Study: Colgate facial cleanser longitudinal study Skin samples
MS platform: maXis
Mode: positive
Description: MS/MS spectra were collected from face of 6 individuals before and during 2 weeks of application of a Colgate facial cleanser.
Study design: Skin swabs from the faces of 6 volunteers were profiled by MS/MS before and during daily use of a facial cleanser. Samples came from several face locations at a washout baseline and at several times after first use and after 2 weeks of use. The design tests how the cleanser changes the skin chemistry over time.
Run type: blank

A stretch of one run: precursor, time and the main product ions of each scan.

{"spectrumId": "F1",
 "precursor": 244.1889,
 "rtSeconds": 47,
 "peakList": [[83.084, 18], [113.094, 11], [128.948, 10], [131.082, 9], [137.062, 17], [138.133, 18], [147.087, 14], [161.084, 14], [163.139, 13], [170.998, 14], [174.985, 14], [181.134, 18], [189.167, 13], [198.199, 17], [208.169, 17], [209.027, 4], [209.168, 8], [213.012, 13], [226.064, 5], [226.183, 100], [226.277, 3], [242.167, 10]]}

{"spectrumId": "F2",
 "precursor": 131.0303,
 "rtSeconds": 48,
 "peakList": [[113.959, 18], [128.035, 27], [131.033, 100]]}

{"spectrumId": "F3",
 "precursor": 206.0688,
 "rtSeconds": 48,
 "peakList": [[81.026, 14], [81.113, 9], [99.006, 100], [101.098, 13], [109.096, 11], [115.076, 6], [140.996, 10], [145.078, 6], [151.023, 8], [151.979, 12], [161.997, 9], [166.001, 9], [175.018, 44], [183.018, 8], [189.055, 13], [189.110, 11], [203.759, 3], [204.252, 9]]}

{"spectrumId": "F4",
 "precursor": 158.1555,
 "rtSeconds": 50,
 "peakList": [[84.092, 18], [97.061, 14], [99.043, 5], [103.075, 13], [112.078, 14], [116.001, 12], [124.995, 16], [135.021, 12], [141.093, 10], [158.155, 100]]}

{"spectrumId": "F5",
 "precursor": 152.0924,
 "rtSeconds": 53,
 "peakList": [[77.969, 13], [95.051, 59], [97.992, 68], [135.065, 80], [135.098, 100]]}

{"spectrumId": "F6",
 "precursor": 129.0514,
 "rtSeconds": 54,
 "peakList": [[84.078, 13], [110.059, 16], [111.076, 23], [129.050, 100]]}

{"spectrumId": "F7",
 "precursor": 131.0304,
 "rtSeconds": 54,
 "peakList": [[99.005, 5], [112.994, 10], [113.965, 11], [131.031, 100]]}

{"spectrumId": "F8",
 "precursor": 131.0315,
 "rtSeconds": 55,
 "peakList": [[97.066, 13], [104.020, 4], [112.083, 6], [112.989, 19], [113.054, 24], [115.026, 19], [131.031, 100]]}

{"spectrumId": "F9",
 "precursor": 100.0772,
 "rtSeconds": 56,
 "peakList": [[100.078, 100], [100.100, 6]]}

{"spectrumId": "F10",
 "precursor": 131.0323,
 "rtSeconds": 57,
 "peakList": [[112.987, 100]]}

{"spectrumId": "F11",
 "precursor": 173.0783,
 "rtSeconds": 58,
 "peakList": [[93.068, 11], [113.967, 24], [115.044, 12], [131.033, 4], [137.104, 17], [139.108, 8], [156.065, 12], [157.085, 16], [167.027, 22], [169.003, 17], [173.077, 100]]}

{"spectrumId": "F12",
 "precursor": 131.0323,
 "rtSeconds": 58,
 "peakList": [[99.006, 12], [131.032, 100]]}

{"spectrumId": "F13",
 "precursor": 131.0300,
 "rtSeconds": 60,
 "peakList": [[112.075, 5], [131.031, 100]]}

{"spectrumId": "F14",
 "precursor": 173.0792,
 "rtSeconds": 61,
 "peakList": [[114.054, 14], [116.982, 13], [127.074, 22], [142.087, 9], [150.018, 10], [155.102, 29], [165.008, 11], [173.077, 100]]}

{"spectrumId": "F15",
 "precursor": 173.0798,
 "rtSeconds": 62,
 "peakList": [[111.111, 17], [116.101, 20], [137.075, 18], [155.101, 20], [155.132, 19], [157.080, 53], [163.998, 5], [173.079, 100]]}

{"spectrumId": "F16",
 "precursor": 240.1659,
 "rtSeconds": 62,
 "peakList": [[85.067, 3], [96.994, 24], [98.990, 11], [115.007, 12], [123.043, 14], [125.096, 3], [131.031, 100], [139.044, 65], [139.116, 14], [142.986, 11], [163.150, 14], [167.060, 10], [171.102, 11], [180.114, 6], [189.166, 13], [195.124, 11], [205.162, 19], [223.143, 12], [223.205, 18]]}

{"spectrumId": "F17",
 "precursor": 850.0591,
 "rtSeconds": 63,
 "peakList": [[175.985, 9], [228.909, 6], [245.943, 6], [266.927, 5], [267.938, 8], [299.918, 11], [319.933, 13], [339.934, 8], [357.943, 8], [358.946, 8], [359.947, 15], [431.961, 7], [435.769, 4], [451.966, 5], [471.048, 5], [512.822, 4], [536.959, 7], [543.960, 14], [675.971, 25], [677.948, 9], [696.982, 5], [733.150, 8], [801.225, 4], [807.998, 100], [808.224, 5], [808.994, 11], [810.012, 8], [850.059, 35]]}

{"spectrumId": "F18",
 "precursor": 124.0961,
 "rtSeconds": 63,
 "peakList": [[107.068, 100]]}

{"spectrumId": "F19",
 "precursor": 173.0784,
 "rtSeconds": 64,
 "peakList": [[75.045, 15], [151.000, 17], [151.023, 11], [155.069, 12], [173.080, 100]]}

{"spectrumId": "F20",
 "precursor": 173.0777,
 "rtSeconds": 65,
 "peakList": [[99.008, 13], [119.087, 9], [133.012, 10], [139.077, 11], [139.115, 10], [150.011, 6], [155.071, 14], [157.118, 21], [167.071, 6], [167.972, 6], [173.079, 100]]}

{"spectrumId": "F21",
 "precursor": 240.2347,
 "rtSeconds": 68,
 "peakList": [[79.055, 9], [96.996, 18], [111.082, 14], [131.032, 100], [132.034, 7], [139.055, 13], [159.118, 11], [177.004, 9], [203.149, 8], [205.210, 13], [223.129, 12], [223.214, 7], [240.232, 33]]}

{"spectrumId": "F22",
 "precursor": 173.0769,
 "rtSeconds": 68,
 "peakList": [[112.956, 10], [114.008, 17], [146.950, 20], [151.037, 10], [155.059, 13], [155.106, 6], [157.117, 8], [166.002, 12], [173.078, 100]]}

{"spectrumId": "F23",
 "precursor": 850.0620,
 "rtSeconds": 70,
 "peakList": [[149.942, 11], [227.928, 7], [234.979, 11], [339.937, 11], [363.115, 7], [431.929, 9], [469.964, 11], [498.948, 11], [513.949, 15], [523.971, 7], [584.016, 8], [587.938, 11], [593.048, 12], [675.932, 22], [675.982, 20], [678.038, 8], [693.966, 9], [695.997, 17], [696.049, 14], [733.849, 8], [765.941, 18], [807.910, 31], [808.000, 100], [808.096, 9], [808.892, 8], [809.007, 25], [810.001, 7], [845.561, 8]]}

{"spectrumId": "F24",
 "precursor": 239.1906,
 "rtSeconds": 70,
 "peakList": [[95.081, 15], [96.991, 30], [129.048, 10], [131.029, 100], [139.042, 13], [139.864, 3], [146.844, 6], [162.964, 12], [177.072, 10], [177.107, 3], [193.116, 10], [205.010, 9], [221.152, 9], [222.127, 15], [229.034, 9]]}

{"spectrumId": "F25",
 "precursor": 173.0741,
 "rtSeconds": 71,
 "peakList": [[75.046, 23], [92.984, 14], [97.061, 4], [131.997, 27], [155.967, 11], [173.076, 100]]}

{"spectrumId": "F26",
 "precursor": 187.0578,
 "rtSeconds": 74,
 "peakList": [[103.059, 8], [131.007, 12], [155.064, 21], [164.971, 17], [165.988, 23], [170.015, 15], [170.090, 20], [171.132, 9], [187.056, 100]]}

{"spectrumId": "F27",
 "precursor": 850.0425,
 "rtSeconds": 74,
 "peakList": [[175.991, 9], [247.938, 12], [258.944, 5], [267.007, 8], [280.071, 8], [288.003, 5], [300.838, 10], [319.932, 6], [320.922, 8], [339.931, 9], [411.937, 8], [431.940, 5], [453.953, 8], [544.978, 7], [560.038, 5], [563.958, 18], [566.940, 7], [609.360, 5], [635.962, 7], [655.943, 9], [655.985, 8], [675.974, 21], [807.258, 6], [807.909, 8], [807.993, 100], [808.996, 18], [809.983, 14], [850.046, 26]]}

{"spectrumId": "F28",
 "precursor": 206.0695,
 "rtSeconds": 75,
 "peakList": [[81.033, 10], [99.005, 100], [124.079, 9], [147.020, 4], [165.034, 8], [167.026, 11], [175.022, 19], [176.029, 10], [187.028, 11], [187.135, 9], [188.096, 14], [189.107, 7], [191.022, 11]]}

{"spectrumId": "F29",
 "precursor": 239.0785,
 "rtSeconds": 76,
 "peakList": [[96.990, 5], [131.031, 100], [131.130, 3], [139.042, 10], [157.051, 12], [163.101, 10], [175.090, 7], [177.067, 8], [180.049, 7], [181.085, 8], [221.186, 8], [221.215, 8], [222.146, 10], [227.141, 9], [239.077, 19]]}

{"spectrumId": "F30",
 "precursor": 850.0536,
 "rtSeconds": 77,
 "peakList": [[245.938, 8], [250.918, 7], [252.941, 11], [256.954, 8], [299.920, 8], [339.913, 7], [339.967, 9], [389.016, 9], [431.022, 9], [436.967, 10], [451.935, 11], [455.772, 7], [461.961, 6], [471.902, 9], [508.003, 6], [544.111, 7], [564.025, 10], [579.291, 7], [675.986, 17], [791.032, 7], [807.883, 13], [807.997, 100], [808.051, 44], [808.973, 9], [809.022, 20], [809.066, 6], [831.941, 6], [850.041, 33]]}

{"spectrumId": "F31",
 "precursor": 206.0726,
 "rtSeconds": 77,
 "peakList": [[93.069, 6], [99.005, 89], [145.047, 10], [146.100, 10], [147.994, 12], [149.093, 5], [175.021, 100], [179.035, 9], [181.010, 6], [189.157, 9], [190.107, 7]]}

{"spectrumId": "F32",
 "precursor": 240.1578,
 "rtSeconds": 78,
 "peakList": [[81.036, 34], [96.992, 54], [108.091, 49], [125.952, 28], [131.032, 100], [139.054, 89], [151.014, 31], [166.166, 21], [184.990, 52], [195.947, 32], [201.041, 19], [219.973, 29], [221.191, 32], [223.101, 33]]}

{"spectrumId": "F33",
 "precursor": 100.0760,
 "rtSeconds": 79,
 "peakList": [[83.048, 7], [100.075, 100]]}

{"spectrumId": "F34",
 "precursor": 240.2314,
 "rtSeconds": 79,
 "peakList": [[95.092, 18], [96.992, 5], [97.997, 18], [113.102, 20], [127.068, 18], [131.035, 100], [139.042, 39], [159.948, 19], [180.097, 11], [181.092, 25], [194.197, 13], [203.186, 22], [223.116, 12], [223.143, 51]]}

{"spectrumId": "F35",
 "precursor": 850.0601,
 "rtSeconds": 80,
 "peakList": [[234.957, 6], [236.967, 6], [238.949, 10], [245.939, 10], [246.923, 10], [256.969, 9], [346.977, 11], [437.053, 8], [451.961, 11], [471.959, 9], [481.960, 6], [485.331, 6], [540.978, 8], [563.965, 13], [564.960, 9], [574.000, 8], [583.989, 10], [595.028, 6], [643.327, 5], [655.970, 12], [659.886, 6], [674.185, 11], [675.999, 19], [788.028, 9], [807.933, 9], [808.009, 100], [809.005, 37], [850.055, 81]]}

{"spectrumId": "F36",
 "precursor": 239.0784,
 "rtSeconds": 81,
 "peakList": [[87.036, 19], [98.105, 14], [131.032, 100], [131.116, 4], [148.110, 8], [149.028, 21], [177.085, 19], [180.114, 15], [205.098, 17], [219.903, 12], [221.239, 12], [222.195, 14], [223.119, 20], [223.148, 12], [223.163, 13], [228.038, 15]]}

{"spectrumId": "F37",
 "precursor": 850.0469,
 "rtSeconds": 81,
 "peakList": [[227.932, 14], [256.980, 19], [261.974, 13], [319.921, 16], [339.945, 18], [343.092, 17], [347.964, 19], [348.971, 15], [354.996, 17], [359.924, 22], [390.993, 17], [399.022, 13], [450.974, 16], [453.973, 13], [471.930, 14], [563.926, 40], [563.982, 13], [584.011, 17], [655.919, 17], [655.968, 17], [675.939, 19], [676.033, 24], [710.967, 14], [765.991, 23], [807.943, 96], [808.026, 100], [808.935, 17], [808.986, 16]]}

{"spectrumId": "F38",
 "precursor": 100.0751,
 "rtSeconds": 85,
 "peakList": [[100.039, 19], [100.076, 100]]}

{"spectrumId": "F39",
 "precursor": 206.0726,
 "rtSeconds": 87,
 "peakList": [[99.005, 100], [109.058, 7], [115.075, 19], [117.005, 9], [117.022, 10], [121.010, 8], [125.092, 5], [137.136, 3], [151.023, 8], [157.050, 5], [165.047, 10], [171.139, 8], [175.019, 24], [176.032, 7], [183.069, 7], [187.953, 6], [189.145, 7], [200.033, 7]]}

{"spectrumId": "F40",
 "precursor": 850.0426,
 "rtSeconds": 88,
 "peakList": [[232.924, 9], [233.078, 8], [236.952, 10], [245.941, 9], [246.928, 9], [287.999, 7], [291.946, 7], [298.916, 10], [320.922, 7], [328.962, 7], [353.214, 7], [451.953, 6], [536.751, 8], [543.960, 8], [552.005, 9], [563.948, 16], [566.814, 7], [566.850, 6], [577.342, 6], [583.989, 7], [635.975, 7], [655.979, 7], [675.979, 11], [694.004, 14], [695.988, 8], [807.998, 100], [808.997, 19], [809.905, 7]]}

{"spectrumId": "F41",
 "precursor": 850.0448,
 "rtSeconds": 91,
 "peakList": [[173.979, 6], [227.927, 6], [228.903, 5], [237.958, 12], [243.941, 7], [245.937, 5], [283.154, 5], [319.942, 7], [320.915, 5], [324.919, 7], [339.935, 9], [419.696, 5], [431.944, 11], [433.920, 7], [493.942, 5], [543.948, 5], [563.968, 5], [632.890, 8], [635.948, 7], [636.954, 5], [656.019, 10], [675.981, 23], [676.988, 6], [765.928, 4], [791.021, 5], [807.999, 100], [808.993, 13], [850.043, 34]]}

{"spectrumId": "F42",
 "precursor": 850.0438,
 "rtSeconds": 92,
 "peakList": [[175.982, 5], [287.988, 10], [308.955, 7], [319.926, 8], [329.015, 6], [348.971, 17], [349.986, 7], [358.931, 5], [370.968, 9], [432.972, 5], [440.003, 10], [472.946, 9], [473.952, 4], [523.933, 5], [543.946, 5], [543.991, 11], [583.993, 8], [607.700, 4], [636.988, 4], [656.964, 4], [675.981, 48], [788.376, 5], [808.002, 100], [809.014, 17], [809.385, 9], [809.997, 6], [810.058, 8], [811.018, 8]]}

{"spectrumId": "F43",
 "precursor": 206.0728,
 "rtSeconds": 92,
 "peakList": [[84.094, 8], [99.007, 100], [100.014, 5], [106.024, 9], [156.031, 4], [165.034, 2], [175.026, 16], [175.139, 2], [189.153, 5], [195.991, 5]]}

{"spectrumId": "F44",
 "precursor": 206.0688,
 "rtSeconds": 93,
 "peakList": [[96.041, 13], [99.003, 100], [115.080, 11], [117.003, 20], [145.103, 16], [153.113, 21], [163.044, 13], [175.020, 62], [184.985, 11]]}

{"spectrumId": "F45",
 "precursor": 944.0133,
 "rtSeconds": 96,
 "peakList": [[195.033, 15], [328.967, 21], [439.292, 15], [478.733, 13], [484.348, 14], [770.784, 14], [771.552, 10], [787.577, 10], [845.403, 5], [944.001, 100]]}

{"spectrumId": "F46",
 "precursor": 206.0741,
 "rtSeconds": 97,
 "peakList": [[81.030, 30], [85.034, 28], [99.006, 67], [140.035, 24], [143.994, 33], [155.108, 27], [156.008, 45], [167.966, 7], [171.104, 14], [175.025, 100], [176.023, 28], [176.988, 17], [177.027, 31], [188.105, 12], [193.075, 22], [206.077, 43]]}

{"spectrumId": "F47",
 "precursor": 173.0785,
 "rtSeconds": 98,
 "peakList": [[75.044, 100], [113.962, 69], [119.033, 69], [122.014, 35], [125.965, 79], [131.031, 53], [132.009, 36], [139.072, 74], [146.997, 80], [155.142, 74], [168.027, 71]]}

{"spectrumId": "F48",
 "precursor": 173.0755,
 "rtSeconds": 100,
 "peakList": [[127.080, 100], [133.010, 14], [148.991, 97], [149.999, 64]]}

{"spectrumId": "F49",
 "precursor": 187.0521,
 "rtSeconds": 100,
 "peakList": [[115.004, 15], [146.994, 22], [152.110, 19], [159.101, 20], [169.121, 15], [169.156, 27], [171.036, 25], [171.100, 6], [171.140, 21], [171.169, 6], [187.054, 100]]}

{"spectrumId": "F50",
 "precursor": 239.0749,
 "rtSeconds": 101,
 "peakList": [[96.090, 6], [96.996, 16], [108.087, 9], [123.117, 6], [131.032, 100], [132.032, 8], [134.986, 6], [139.038, 12], [193.159, 10], [203.184, 16], [204.014, 4], [207.931, 7], [215.049, 9], [219.185, 4], [221.187, 10]]}

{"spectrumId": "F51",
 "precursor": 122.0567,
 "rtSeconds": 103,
 "peakList": [[121.965, 35], [122.015, 4], [122.061, 100]]}
